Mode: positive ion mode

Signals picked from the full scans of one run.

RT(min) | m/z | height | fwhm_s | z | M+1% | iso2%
3.99 | 653.879 | 6.0e3 | 1 | - | - | -
4.00 | 532.741 | 2.5e4 | 2 | - | - | -
4.00 | 663.397 | 1.7e4 | 2 | - | - | -
4.00 | 533.932 | 1.2e4 | 1 | - | - | -
4.00 | 656.658 | 1.1e4 | 1 | - | - | -
4.00 | 534.107 | 6.2e3 | 1 | - | - | -
4.00 | 661.168 | 6.5e4 | 2 | - | - | -
4.00 | 662.406 | 5.0e4 | 2 | - | - | -
4.00 | 660.920 | 4.2e4 | 2 | 2 | 111 | -
4.00 | 533.535 | 4.1e4 | 2 | - | - | -
4.00 | 662.153 | 3.8e4 | 3 | 2 | 101 | -
4.00 | 533.332 | 3.6e4 | 2 | - | - | -
4.00 | 542.536 | 3.3e4 | 2 | - | - | -
4.00 | 532.543 | 3.2e4 | 2 | - | - | -
4.00 | 533.733 | 2.9e4 | 2 | - | - | -
4.00 | 534.528 | 2.6e4 | 2 | - | - | -
4.00 | 663.650 | 2.5e4 | 2 | - | - | -
4.00 | 661.669 | 2.5e4 | 2 | - | - | -
4.00 | 532.345 | 2.3e4 | 2 | - | - | -
4.00 | 662.909 | 1.9e4 | 1 | - | - | -
4.00 | 534.325 | 1.8e4 | 2 | - | - | -
4.00 | 875.207 | 1.8e4 | 2 | 3 | 139 | -
4.00 | 656.909 | 1.6e4 | 2 | - | - | -
4.00 | 534.727 | 1.5e4 | 1 | - | - | -
4.00 | 876.865 | 1.3e4 | 2 | 3 | 141 | -
4.00 | 724.424 | 1.2e4 | 2 | - | - | -
4.00 | 530.326 | 9.3e3 | 1 | - | - | -
4.00 | 529.337 | 9.0e3 | 2 | - | - | -
4.00 | 878.846 | 5.6e3 | 2 | - | - | -
4.01 | 673.416 | 6.5e4 | 2 | - | - | -
4.01 | 542.337 | 5.8e4 | 2 | - | - | -
4.01 | 671.922 | 5.5e4 | 2 | - | - | -
4.01 | 541.349 | 5.3e4 | 2 | - | - | -
4.01 | 673.161 | 5.0e4 | 2 | 2 | 84 | -
4.01 | 542.137 | 4.7e4 | 2 | - | - | -
4.01 | 541.146 | 3.6e4 | 2 | - | - | -
4.01 | 541.552 | 3.5e4 | 2 | - | - | -
4.01 | 672.676 | 2.9e4 | 2 | - | - | -
4.01 | 889.883 | 2.6e4 | 2 | 3 | 123 | -
4.01 | 673.915 | 2.2e4 | 2 | - | - | -
4.01 | 537.941 | 2.0e4 | 2 | - | - | -
4.01 | 891.872 | 2.0e4 | 2 | - | - | -
4.01 | 674.404 | 2.0e4 | 2 | 2 | 105 | -
4.01 | 667.916 | 1.9e4 | 2 | - | - | -
4.01 | 538.728 | 1.7e4 | 2 | - | - | -
4.01 | 541.748 | 1.4e4 | 2 | - | - | -
4.01 | 675.642 | 8.2e3 | 2 | - | - | -
4.01 | 892.541 | 7.6e3 | 2 | - | - | -
4.01 | 659.400 | 6.7e3 | 2 | - | - | -
4.01 | 675.892 | 6.6e3 | 2 | - | - | -
4.02 | 682.930 | 5.8e4 | 2 | 2 | 110 | -
4.02 | 550.941 | 5.8e4 | 2 | - | - | -
4.02 | 551.344 | 5.7e4 | 2 | - | - | -
4.02 | 684.167 | 4.9e4 | 2 | 2 | 98 | -
4.02 | 549.950 | 4.9e4 | 2 | - | - | -
4.02 | 550.354 | 4.9e4 | 2 | - | - | -
4.02 | 552.136 | 4.8e4 | 2 | 1 | 37 | -
4.02 | 904.892 | 4.3e4 | 2 | - | - | -
4.02 | 551.936 | 3.6e4 | 2 | - | - | -
4.02 | 683.682 | 3.2e4 | 2 | - | - | -
4.02 | 546.747 | 2.8e4 | 2 | - | - | -
4.02 | 547.736 | 2.5e4 | 2 | - | - | -
4.02 | 684.921 | 2.3e4 | 2 | 2 | 105 | -
4.02 | 906.211 | 2.1e4 | 2 | 3 | 127 | -
4.02 | 551.543 | 2.0e4 | 2 | - | - | -
4.02 | 546.544 | 1.9e4 | 2 | - | - | -
4.02 | 550.554 | 1.9e4 | 2 | - | - | -
4.02 | 905.564 | 1.7e4 | 2 | - | - | -
4.02 | 547.939 | 1.5e4 | 2 | - | - | -
4.02 | 552.535 | 9.8e3 | 2 | - | - | -
4.02 | 688.646 | 9.6e3 | 2 | - | - | -
4.02 | 687.149 | 6.2e3 | 2 | - | - | -
4.02 | 556.117 | 5.4e3 | 2 | - | - | -
4.03 | 693.935 | 6.7e4 | 2 | 2 | 114 | -
4.03 | 695.175 | 6.4e4 | 2 | 2 | 92 | -
4.03 | 559.159 | 6.4e4 | 2 | - | - | -
4.03 | 558.757 | 6.3e4 | 2 | - | - | -
4.03 | 560.742 | 5.5e4 | 2 | - | - | -
4.03 | 561.144 | 4.2e4 | 2 | - | - | -
4.03 | 560.352 | 3.8e4 | 2 | - | - | -
4.03 | 694.688 | 3.7e4 | 2 | - | - | -
4.03 | 919.237 | 3.6e4 | 1 | 3 | 149 | -
4.03 | 556.543 | 3.2e4 | 1 | - | - | -
4.03 | 685.663 | 3.2e4 | 2 | - | - | -
4.03 | 555.552 | 3.1e4 | 1 | - | - | -
4.03 | 695.926 | 2.9e4 | 2 | 2 | 104 | -
4.03 | 920.895 | 2.6e4 | 2 | 3 | 137 | -
4.03 | 561.927 | 2.4e4 | 2 | - | - | -
4.03 | 556.342 | 2.2e4 | 1 | - | - | -
4.03 | 689.930 | 2.1e4 | 2 | - | - | -
4.03 | 561.345 | 1.9e4 | 2 | - | - | -
4.03 | 556.744 | 1.7e4 | 1 | - | - | -
4.03 | 678.922 | 1.5e4 | 3 | - | - | -
4.03 | 697.652 | 1.2e4 | 1 | - | - | -
4.03 | 564.928 | 1.1e4 | 2 | - | - | -
4.03 | 670.408 | 1.1e4 | 3 | - | - | -
4.03 | 557.317 | 1.0e4 | 2 | - | - | -
4.03 | 681.414 | 8.6e3 | 1 | - | - | -
4.03 | 688.398 | 6.8e3 | 2 | - | - | -
4.03 | 569.948 | 6.6e4 | 2 | - | - | -
4.03 | 569.157 | 4.9e4 | 2 | - | - | -
4.03 | 705.695 | 4.5e4 | 2 | - | - | -
4.03 | 696.671 | 3.9e4 | 2 | - | - | -
4.03 | 706.934 | 3.7e4 | 2 | - | - | -
4.03 | 700.936 | 2.7e4 | 2 | - | - | -
4.03 | 564.558 | 2.6e4 | 2 | - | - | -
4.03 | 580.949 | 1.8e4 | 3 | - | - | -
4.03 | 572.732 | 1.3e4 | 1 | - | - | -
4.03 | 573.731 | 1.3e4 | 2 | - | - | -
4.03 | 566.124 | 1.1e4 | 2 | - | - | -
4.03 | 697.902 | 1.0e4 | 1 | - | - | -
4.03 | 690.899 | 9.2e3 | 2 | - | - | -
4.03 | 699.408 | 7.5e3 | 1 | - | - | -
4.04 | 706.182 | 6.7e4 | 2 | 2 | 102 | -
4.04 | 569.547 | 6.7e4 | 2 | - | - | -
4.04 | 933.910 | 4.3e4 | 2 | 3 | 160 | -
4.04 | 564.354 | 3.6e4 | 2 | - | - | -
4.04 | 935.563 | 3.6e4 | 2 | 3 | 124 | -
4.04 | 565.346 | 3.6e4 | 2 | 1 | 55 | -
4.04 | 707.424 | 3.4e4 | 2 | 2 | 104 | -
4.04 | 570.740 | 3.2e4 | 2 | - | - | -
4.04 | 579.533 | 3.1e4 | 2 | - | - | -
4.04 | 578.952 | 3.0e4 | 2 | - | - | -
4.04 | 565.550 | 2.6e4 | 1 | - | - | -
4.04 | 570.530 | 2.4e4 | 2 | - | - | -
4.04 | 579.331 | 2.3e4 | 2 | 1 | 55 | -
4.04 | 570.931 | 2.2e4 | 2 | - | - | -
4.04 | 582.336 | 1.9e4 | 1 | - | - | -
4.04 | 701.186 | 1.5e4 | 2 | - | - | -
4.04 | 559.552 | 1.5e4 | 2 | - | - | -
4.04 | 570.329 | 1.3e4 | 2 | - | - | -
4.04 | 937.214 | 1.3e4 | 1 | 3 | 133 | -
4.04 | 571.130 | 1.2e4 | 2 | - | - | -
4.04 | 708.661 | 1.2e4 | 2 | 2 | 82 | -
4.04 | 574.730 | 1.1e4 | 1 | - | - | -
4.04 | 922.546 | 9.8e3 | 2 | 3 | 133 | -
4.04 | 710.410 | 8.1e3 | 2 | - | - | -
4.04 | 571.325 | 7.6e3 | 1 | - | - | -
4.04 | 577.958 | 5.8e4 | 2 | - | - | -
4.04 | 718.680 | 5.2e4 | 2 | - | - | -
4.04 | 716.702 | 5.0e4 | 2 | - | - | -
4.04 | 948.585 | 4.7e4 | 2 | 3 | 160 | -
4.04 | 950.241 | 3.8e4 | 2 | 3 | 157 | -
4.04 | 573.950 | 3.8e4 | 2 | - | - | -
4.04 | 707.674 | 3.6e4 | 2 | - | - | -
4.04 | 718.933 | 3.4e4 | 2 | - | - | -
4.04 | 574.353 | 2.9e4 | 2 | - | - | -
4.04 | 572.960 | 2.9e4 | 2 | - | - | -
4.04 | 952.223 | 2.2e4 | 2 | - | - | -
4.04 | 591.139 | 2.1e4 | 1 | 1 | 62 | -
4.04 | 574.931 | 2.0e4 | 2 | 1 | 53 | -
4.04 | 721.421 | 1.8e4 | 2 | 2 | 44 | -
4.04 | 952.558 | 1.7e4 | 2 | - | - | -
4.04 | 712.195 | 1.6e4 | 2 | - | - | -
4.04 | 708.912 | 1.5e4 | 2 | - | - | -
4.04 | 582.532 | 1.5e4 | 2 | - | - | -
4.04 | 719.667 | 1.5e4 | 2 | 2 | 96 | -
4.04 | 711.682 | 1.4e4 | 2 | - | - | -
4.04 | 954.202 | 1.4e4 | 2 | - | - | -
4.04 | 579.932 | 1.3e4 | 1 | - | - | -
4.04 | 692.418 | 1.1e4 | 2 | - | - | -
4.04 | 939.200 | 1.0e4 | 1 | - | - | -
4.05 | 963.263 | 5.6e4 | 2 | 3 | 178 | -
4.05 | 582.957 | 5.0e4 | 2 | - | - | -
4.05 | 964.914 | 4.9e4 | 2 | 3 | 130 | -
4.05 | 728.948 | 4.9e4 | 1 | - | - | -
4.05 | 576.972 | 4.5e4 | 2 | - | - | -
4.05 | 574.156 | 4.3e4 | 2 | - | - | -
4.05 | 582.166 | 3.6e4 | 2 | - | - | -
4.05 | 587.760 | 3.5e4 | 2 | - | - | -
4.05 | 588.136 | 2.9e4 | 2 | - | - | -
4.05 | 965.914 | 2.7e4 | 2 | - | - | -
4.05 | 588.538 | 2.5e4 | 2 | - | - | -
4.05 | 577.161 | 2.2e4 | 2 | - | - | -
4.05 | 966.565 | 2.0e4 | 2 | 3 | 124 | -
4.05 | 583.732 | 1.9e4 | 1 | - | - | -
4.05 | 583.362 | 1.8e4 | 1 | - | - | -
4.05 | 719.914 | 1.7e4 | 2 | - | - | -
4.05 | 732.677 | 1.6e4 | 2 | - | - | -
4.05 | 579.134 | 1.6e4 | 2 | - | - | -
4.05 | 588.736 | 1.4e4 | 2 | - | - | -
4.05 | 583.531 | 1.1e4 | 2 | - | - | -
4.05 | 710.166 | 1.1e4 | 2 | - | - | -
4.05 | 576.129 | 7.1e3 | 1 | - | - | -
4.05 | 729.690 | 5.9e4 | 2 | - | - | -
4.05 | 581.965 | 5.3e4 | 2 | - | - | -
4.05 | 588.352 | 4.3e4 | 2 | - | - | -
4.05 | 722.946 | 3.1e4 | 2 | - | - | -
4.05 | 575.156 | 2.9e4 | 2 | - | - | -
4.05 | 734.205 | 2.5e4 | 2 | - | - | -
4.05 | 607.367 | 2.1e4 | 3 | - | - | -
4.05 | 723.202 | 1.9e4 | 2 | - | - | -
4.05 | 587.937 | 1.9e4 | 2 | - | - | -
4.05 | 732.422 | 1.8e4 | 2 | - | - | -
4.05 | 730.921 | 1.8e4 | 2 | - | - | -
4.05 | 968.217 | 1.6e4 | 1 | 3 | 139 | -
4.05 | 730.175 | 1.6e4 | 1 | 2 | 93 | -
4.05 | 714.436 | 1.5e4 | 3 | - | - | -
4.05 | 734.927 | 1.3e4 | 1 | - | - | -
4.05 | 969.219 | 1.1e4 | 1 | - | - | -
4.05 | 231.909 | 8.7e3 | 6 | - | - | -
4.05 | 635.391 | 7.4e3 | 2 | - | - | -
4.06 | 740.695 | 6.5e4 | 2 | - | - | -
4.06 | 977.938 | 6.5e4 | 2 | 3 | 149 | -
4.06 | 591.763 | 6.3e4 | 2 | 1 | 49 | -
4.06 | 979.589 | 5.1e4 | 2 | 3 | 143 | -
4.06 | 596.566 | 5.1e4 | 2 | - | - | -
4.06 | 739.954 | 4.9e4 | 2 | 2 | 91 | -
4.06 | 590.972 | 4.7e4 | 2 | - | - | -
4.06 | 597.157 | 4.4e4 | 2 | - | - | -
4.06 | 591.963 | 4.1e4 | 1 | - | - | -
4.06 | 591.563 | 4.0e4 | 1 | - | - | -
4.06 | 596.944 | 3.7e4 | 2 | 1 | 40 | -
4.06 | 590.569 | 3.6e4 | 1 | - | - | -
4.06 | 583.955 | 3.2e4 | 1 | - | - | -
4.06 | 597.343 | 3.0e4 | 2 | - | - | -
4.06 | 981.574 | 3.0e4 | 2 | - | - | -
4.06 | 733.951 | 2.9e4 | 2 | - | - | -
4.06 | 580.558 | 2.9e4 | 2 | - | - | -
4.06 | 594.773 | 2.6e4 | 2 | - | - | -
4.06 | 608.753 | 2.5e4 | 1 | - | - | -
4.06 | 743.182 | 2.3e4 | 2 | 2 | 66 | -
4.06 | 599.145 | 2.1e4 | 2 | - | - | -
4.06 | 592.540 | 2.1e4 | 2 | - | - | -
4.06 | 981.907 | 2.1e4 | 2 | - | - | -
4.06 | 596.742 | 2.0e4 | 2 | 1 | 62 | -
4.06 | 597.542 | 1.9e4 | 2 | - | - | -
4.06 | 580.755 | 1.9e4 | 1 | - | - | -
4.06 | 600.143 | 1.8e4 | 2 | - | - | -
4.06 | 982.885 | 1.7e4 | 1 | 3 | 150 | -
4.06 | 741.677 | 1.7e4 | 1 | 2 | 78 | -
4.06 | 496.140 | 1.5e4 | 2 | - | - | -
4.06 | 601.143 | 1.4e4 | 2 | - | - | -
4.06 | 592.336 | 1.4e4 | 2 | - | - | -
4.06 | 498.808 | 1.3e4 | 1 | - | - | -
4.06 | 495.969 | 1.2e4 | 2 | - | - | -
4.06 | 584.934 | 1.2e4 | 2 | - | - | -
4.06 | 992.611 | 6.6e4 | 2 | 3 | 156 | -
4.06 | 750.960 | 5.4e4 | 2 | - | - | -
4.06 | 605.368 | 5.3e4 | 2 | - | - | -
4.06 | 994.266 | 5.2e4 | 2 | 3 | 131 | -
4.06 | 751.950 | 4.7e4 | 2 | - | - | -
4.06 | 600.365 | 4.6e4 | 2 | - | - | -
4.06 | 600.771 | 4.3e4 | 2 | - | - | -
4.06 | 599.374 | 4.0e4 | 1 | - | - | -
4.06 | 606.150 | 3.5e4 | 2 | - | - | -
4.06 | 604.572 | 3.5e4 | 1 | - | - | -
4.06 | 507.146 | 3.1e4 | 2 | - | - | -
4.06 | 996.243 | 2.9e4 | 2 | - | - | -
4.06 | 754.184 | 2.9e4 | 2 | 2 | 60 | -
4.06 | 506.312 | 2.8e4 | 2 | - | - | -
4.06 | 616.355 | 2.7e4 | 2 | - | - | -
4.06 | 754.437 | 2.7e4 | 2 | - | - | -
4.06 | 592.968 | 2.6e4 | 1 | - | - | -
4.06 | 506.146 | 2.6e4 | 2 | - | - | -
4.06 | 601.344 | 2.5e4 | 2 | - | - | -
4.06 | 617.555 | 2.4e4 | 1 | - | - | -
4.06 | 503.480 | 2.3e4 | 2 | - | - | -
4.06 | 741.927 | 2.2e4 | 2 | - | - | -
4.06 | 745.212 | 2.2e4 | 1 | - | - | -
4.06 | 605.546 | 2.2e4 | 2 | - | - | -
4.06 | 608.949 | 2.0e4 | 2 | - | - | -
4.06 | 507.312 | 2.0e4 | 2 | - | - | -
4.06 | 606.348 | 2.0e4 | 2 | - | - | -
4.06 | 589.561 | 2.0e4 | 1 | - | - | -
4.06 | 743.427 | 1.9e4 | 2 | - | - | -
4.06 | 609.946 | 1.4e4 | 1 | - | - | -
4.06 | 593.742 | 1.2e4 | 2 | - | - | -
4.07 | 751.701 | 6.1e4 | 2 | - | - | -
4.07 | 762.454 | 5.1e4 | 2 | 2 | 90 | -
4.07 | 605.959 | 4.4e4 | 2 | - | - | -
4.07 | 609.571 | 4.4e4 | 2 | - | - | -
4.07 | 608.178 | 3.9e4 | 2 | - | - | -
4.07 | 744.959 | 3.0e4 | 2 | - | - | -
4.07 | 601.771 | 2.9e4 | 2 | - | - | -
4.07 | 614.953 | 2.9e4 | 2 | - | - | -
4.07 | 503.310 | 2.5e4 | 3 | 3 | 60 | -
4.07 | 589.364 | 2.3e4 | 2 | - | - | -
4.07 | 752.937 | 2.1e4 | 2 | - | - | -
4.07 | 607.946 | 2.1e4 | 2 | - | - | -
4.07 | 508.141 | 2.0e4 | 2 | - | - | -
4.07 | 752.683 | 1.9e4 | 1 | - | - | -
4.07 | 618.557 | 1.7e4 | 2 | - | - | -
4.07 | 606.745 | 1.7e4 | 2 | - | - | -
4.07 | 255.945 | 1.1e4 | 8 | - | - | -
4.07 | 760.729 | 6.7e4 | 2 | - | - | -
4.07 | 614.766 | 6.6e4 | 2 | - | - | -
4.07 | 762.704 | 6.5e4 | 1 | 2 | 48 | -
4.07 | 614.171 | 5.7e4 | 2 | - | - | -
4.07 | 761.968 | 5.6e4 | 2 | - | - | -
4.07 | 608.581 | 5.4e4 | 2 | - | - | -
4.07 | 513.655 | 5.1e4 | 2 | - | - | -
4.07 | 514.481 | 4.5e4 | 2 | - | - | -
4.07 | 612.384 | 4.1e4 | 2 | - | - | -
4.07 | 598.166 | 3.9e4 | 1 | - | - | -
4.07 | 514.314 | 3.8e4 | 2 | 3 | 104 | -
4.07 | 603.578 | 3.4e4 | 2 | - | - | -
4.07 | 515.141 | 3.2e4 | 1 | - | - | -
4.07 | 763.946 | 3.1e4 | 1 | - | - | -
4.07 | 616.757 | 3.1e4 | 2 | - | - | -
4.07 | 765.443 | 3.1e4 | 2 | - | - | -
4.07 | 626.562 | 2.9e4 | 2 | 1 | 56 | -
4.07 | 510.646 | 2.8e4 | 2 | - | - | -
4.07 | 515.308 | 2.7e4 | 1 | - | - | -
4.07 | 520.167 | 2.7e4 | 2 | 3 | 63 | -
4.07 | 510.817 | 2.5e4 | 2 | - | - | -
4.07 | 617.757 | 2.5e4 | 2 | - | - | -
4.07 | 624.975 | 2.5e4 | 2 | - | - | -
4.07 | 633.782 | 2.4e4 | 2 | - | - | -
4.07 | 614.353 | 2.3e4 | 2 | 1 | 63 | -
4.07 | 514.140 | 2.3e4 | 2 | - | - | -
4.07 | 615.156 | 2.2e4 | 2 | - | - | -
4.07 | 598.366 | 2.2e4 | 2 | - | - | -
4.07 | 765.695 | 2.1e4 | 2 | - | - | -
4.07 | 763.690 | 1.8e4 | 1 | - | - | -
4.07 | 764.936 | 1.8e4 | 1 | - | - | -
4.07 | 619.758 | 1.5e4 | 2 | - | - | -
4.07 | 611.151 | 1.3e4 | 1 | - | - | -
4.08 | 521.654 | 6.0e4 | 2 | 2 | 53 | -
4.08 | 623.359 | 5.1e4 | 2 | 1 | 43 | 45
4.08 | 518.153 | 4.8e4 | 2 | - | - | -
4.08 | 513.486 | 3.6e4 | 2 | 3 | 85 | -
4.08 | 522.480 | 3.4e4 | 2 | 3 | 98 | -
4.08 | 774.215 | 3.1e4 | 1 | - | - | -
4.08 | 776.452 | 3.0e4 | 1 | - | - | -
4.08 | 618.957 | 2.8e4 | 2 | - | - | -
4.08 | 518.981 | 2.7e4 | 2 | - | - | -
4.08 | 774.949 | 2.5e4 | 2 | - | - | -
4.08 | 773.221 | 2.4e4 | 1 | - | - | -
4.08 | 627.360 | 2.3e4 | 1 | - | - | -
4.08 | 517.503 | 2.3e4 | 1 | - | - | -
4.08 | 521.326 | 2.2e4 | 2 | - | - | -
4.08 | 518.811 | 2.0e4 | 1 | 3 | 139 | -
4.08 | 623.957 | 2.0e4 | 1 | - | - | -
4.08 | 523.300 | 1.7e4 | 1 | - | - | -
4.08 | 505.976 | 1.4e4 | 2 | - | - | -
4.08 | 782.736 | 6.7e4 | 3 | - | - | -
4.08 | 784.719 | 6.3e4 | 2 | - | - | -
4.08 | 520.822 | 6.1e4 | 2 | 3 | 87 | -
4.08 | 521.822 | 5.9e4 | 2 | 3 | 54 | -
4.08 | 525.324 | 5.8e4 | 2 | 3 | 83 | -
4.08 | 783.980 | 5.5e4 | 2 | - | - | -
4.08 | 627.185 | 5.5e4 | 1 | - | - | -
4.08 | 522.645 | 4.8e4 | 2 | - | - | -
4.08 | 619.177 | 4.6e4 | 2 | - | - | -
4.08 | 527.510 | 4.6e4 | 2 | - | - | -
4.08 | 527.672 | 4.3e4 | 2 | - | - | -
4.08 | 615.775 | 4.3e4 | 1 | - | - | -
4.08 | 630.988 | 4.0e4 | 1 | - | - | -
4.08 | 621.194 | 4.0e4 | 2 | - | - | -
4.08 | 629.996 | 3.8e4 | 2 | - | - | -
4.08 | 623.758 | 3.8e4 | 2 | - | - | -
4.08 | 632.563 | 3.8e4 | 2 | - | - | -
4.08 | 619.380 | 3.4e4 | 1 | - | - | -
4.08 | 517.986 | 3.4e4 | 2 | - | - | -
4.08 | 776.198 | 3.3e4 | 2 | - | - | -
4.08 | 635.366 | 3.3e4 | 2 | 1 | 60 | -
4.08 | 634.365 | 3.3e4 | 2 | - | - | -
4.08 | 787.461 | 3.1e4 | 2 | - | - | -
4.08 | 634.165 | 2.6e4 | 1 | - | - | -
4.08 | 538.660 | 2.4e4 | 1 | - | - | -
4.08 | 766.972 | 2.3e4 | 3 | 2 | 123 | -
4.08 | 785.955 | 2.2e4 | 2 | - | - | -
4.08 | 525.005 | 2.1e4 | 1 | - | - | -
4.08 | 624.162 | 1.9e4 | 1 | - | - | -
4.08 | 778.230 | 1.9e4 | 1 | - | - | -
4.09 | 536.007 | 6.4e4 | 2 | - | - | -
4.09 | 532.665 | 5.7e4 | 2 | 3 | 96 | -
4.09 | 525.493 | 5.7e4 | 2 | - | - | -
4.09 | 534.841 | 5.4e4 | 2 | 3 | 76 | -
4.09 | 635.988 | 5.3e4 | 1 | - | - | -
4.09 | 639.793 | 4.8e4 | 1 | - | - | -
4.09 | 526.148 | 3.3e4 | 2 | - | - | -
4.09 | 787.204 | 3.1e4 | 2 | - | - | -
4.09 | 520.654 | 3.0e4 | 3 | - | - | -
4.09 | 526.656 | 2.8e4 | 2 | - | - | -
4.09 | 644.170 | 2.4e4 | 2 | - | - | -
4.09 | 632.764 | 2.3e4 | 2 | - | - | -
4.09 | 633.166 | 2.2e4 | 2 | - | - | -
4.09 | 651.591 | 2.2e4 | 1 | - | - | -
4.09 | 537.153 | 6.5e4 | 2 | 1 | 56 | -
4.09 | 641.182 | 6.1e4 | 1 | - | - | -
4.09 | 795.727 | 5.7e4 | 2 | - | - | -
4.09 | 638.801 | 5.1e4 | 2 | - | - | -
4.09 | 627.986 | 4.9e4 | 1 | - | - | -
4.09 | 537.323 | 4.8e4 | 2 | - | - | -
4.09 | 533.656 | 4.7e4 | 2 | - | - | -
4.09 | 640.969 | 4.1e4 | 2 | 1 | 56 | 78
4.09 | 648.599 | 4.0e4 | 2 | - | - | -
4.09 | 795.477 | 3.9e4 | 2 | 2 | 126 | -
4.09 | 641.368 | 3.8e4 | 2 | - | - | -
4.09 | 624.780 | 3.7e4 | 1 | - | - | -
4.09 | 539.174 | 3.6e4 | 2 | - | - | -
4.09 | 641.570 | 2.9e4 | 1 | - | - | -
4.09 | 633.587 | 2.7e4 | 1 | - | - | -
4.09 | 796.962 | 2.5e4 | 1 | - | - | -
4.09 | 652.976 | 2.5e4 | 1 | - | - | -
4.09 | 540.657 | 2.4e4 | 2 | - | - | -
4.09 | 531.155 | 2.2e4 | 2 | - | - | -
4.09 | 546.164 | 2.0e4 | 2 | - | - | -
